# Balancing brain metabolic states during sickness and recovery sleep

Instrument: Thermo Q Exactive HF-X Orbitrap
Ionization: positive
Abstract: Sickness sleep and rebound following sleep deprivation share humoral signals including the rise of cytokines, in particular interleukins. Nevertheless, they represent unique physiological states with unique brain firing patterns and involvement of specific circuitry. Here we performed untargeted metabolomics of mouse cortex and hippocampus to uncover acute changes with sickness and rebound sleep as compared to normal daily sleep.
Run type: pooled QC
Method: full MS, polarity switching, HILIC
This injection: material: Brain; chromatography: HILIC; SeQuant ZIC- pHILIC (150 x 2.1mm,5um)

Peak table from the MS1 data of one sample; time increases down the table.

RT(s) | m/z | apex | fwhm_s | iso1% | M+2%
115 | 244.118 | 4.6e5 | 12 | - | -
115 | 120.065 | 3.6e5 | 15 | - | -
115 | 410.040 | 2.7e5 | 8 | - | -
116 | 446.119 | 4.2e5 | 7 | - | -
117 | 212.106 | 4.0e5 | 8 | - | -
117 | 93.070 | 2.5e5 | 21 | - | -
118 | 212.090 | 1.2e6 | 13 | - | -
118 | 212.070 | 1.0e6 | 13 | - | -
118 | 196.080 | 8.6e5 | 13 | - | -
118 | 462.378 | 8.4e5 | 16 | - | -
118 | 285.290 | 4.2e5 | 20 | - | -
118 | 90.091 | 3.9e5 | 26 | - | -
119 | 234.077 | 3.3e6 | 21 | 8 | -
119 | 122.081 | 2.3e6 | 19 | - | -
119 | 423.182 | 1.2e6 | 12 | - | -
119 | 445.164 | 3.2e5 | 17 | - | -
119 | 174.112 | 2.6e5 | 17 | - | -
120 | 184.170 | 2.3e6 | 21 | - | -
120 | 402.338 | 3.7e5 | 20 | - | -
120 | 284.274 | 3.2e5 | 10 | - | -
120 | 554.381 | 2.7e5 | 18 | - | -
120 | 749.530 | 2.6e5 | 15 | - | -
120 | 629.194 | 2.5e5 | 16 | - | -
121 | 397.271 | 6.0e5 | 19 | - | -
122 | 349.314 | 3.6e5 | 18 | - | -
122 | 161.096 | 3.3e5 | 47 | - | -
124 | 284.286 | 2.0e6 | 18 | - | -
124 | 326.305 | 3.5e5 | 21 | - | -
124 | 458.234 | 2.7e5 | 12 | - | -
124 | 703.213 | 2.6e5 | 16 | - | -
124 | 251.047 | 2.6e5 | 44 | - | -
124 | 295.117 | 2.5e5 | 10 | - | -
125 | 105.070 | 3.6e5 | 16 | - | -
125 | 793.556 | 2.8e5 | 12 | - | -
126 | 119.085 | 6.1e6 | 13 | - | -
126 | 381.297 | 6.1e6 | 21 | 24 | 3
126 | 284.304 | 2.0e6 | 10 | - | -
126 | 284.333 | 1.5e6 | 10 | 19 | -
126 | 285.294 | 9.2e5 | 18 | - | -
126 | 130.159 | 7.7e5 | 63 | - | -
126 | 284.307 | 7.2e5 | 18 | - | -
126 | 353.266 | 6.1e5 | 19 | - | -
126 | 655.334 | 4.6e5 | 15 | - | -
126 | 284.310 | 4.3e5 | 8 | - | -
126 | 284.269 | 4.2e5 | 6 | - | -
126 | 480.315 | 4.1e5 | 25 | - | -
126 | 742.635 | 3.7e5 | 17 | - | -
126 | 812.607 | 3.2e5 | 24 | - | -
126 | 176.128 | 2.9e5 | 6 | - | -
126 | 790.621 | 2.9e5 | 22 | - | -
126 | 284.265 | 2.9e5 | 18 | - | -
126 | 540.554 | 2.7e5 | 12 | - | -
127 | 441.207 | 5.5e5 | 9 | - | -
127 | 220.182 | 2.9e5 | 47 | - | -
127 | 464.143 | 2.9e5 | 63 | - | -
127 | 379.284 | 2.6e5 | 17 | - | -
128 | 144.982 | 4.7e6 | 7 | - | -
129 | 284.255 | 1.0e6 | 10 | - | -
131 | 233.915 | 6.6e5 | 13 | - | -
134 | 235.913 | 5.6e5 | 15 | - | -
134 | 284.334 | 5.0e5 | 13 | - | -
135 | 124.052 | 4.7e5 | 25 | - | -
137 | 730.593 | 4.6e5 | 34 | - | -
137 | 130.966 | 3.6e5 | 18 | - | -
138 | 222.052 | 2.4e6 | 31 | - | -
138 | 284.287 | 6.2e5 | 9 | - | -
138 | 212.120 | 2.6e5 | 12 | - | -
143 | 124.087 | 3.5e6 | 6 | - | -
146 | 135.102 | 3.0e6 | 38 | - | -
149 | 194.085 | 2.8e6 | 16 | - | -
151 | 123.044 | 5.6e5 | 19 | - | -
151 | 239.149 | 4.9e5 | 31 | - | -
152 | 85.076 | 4.1e6 | 6 | - | -
152 | 83.060 | 2.2e6 | 6 | - | -
152 | 202.156 | 3.3e5 | 17 | - | -
153 | 276.196 | 4.2e5 | 55 | - | -
153 | 111.080 | 3.1e5 | 9 | - | -
155 | 202.174 | 5.7e5 | 11 | - | -
155 | 304.248 | 3.5e5 | 22 | - | -
156 | 123.066 | 7.8e5 | 11 | - | -
156 | 123.053 | 5.4e5 | 17 | - | -
156 | 114.102 | 3.2e5 | 6 | - | -
156 | 256.175 | 3.1e5 | 31 | - | -
157 | 419.315 | 2.7e5 | 61 | - | -
158 | 195.123 | 1.1e6 | 26 | - | -
160 | 72.044 | 2.7e5 | 6 | - | -
161 | 99.055 | 3.4e6 | 7 | - | -
161 | 151.098 | 2.9e6 | 10 | 6 | -
161 | 203.104 | 3.1e5 | 11 | - | -
162 | 76.039 | 9.0e5 | 9 | - | -
163 | 202.156 | 8.1e5 | 21 | - | -
163 | 123.044 | 6.9e5 | 15 | - | -
163 | 104.107 | 5.6e5 | 12 | - | -
163 | 545.460 | 5.2e5 | 112 | - | -
163 | 383.315 | 4.6e5 | 50 | - | -
163 | 572.488 | 3.7e5 | 47 | - | -
163 | 262.144 | 2.8e5 | 20 | - | -
163 | 111.080 | 2.6e5 | 6 | - | -
163 | 166.108 | 2.5e5 | 8 | - | -
164 | 526.292 | 2.0e6 | 10 | 30 | -
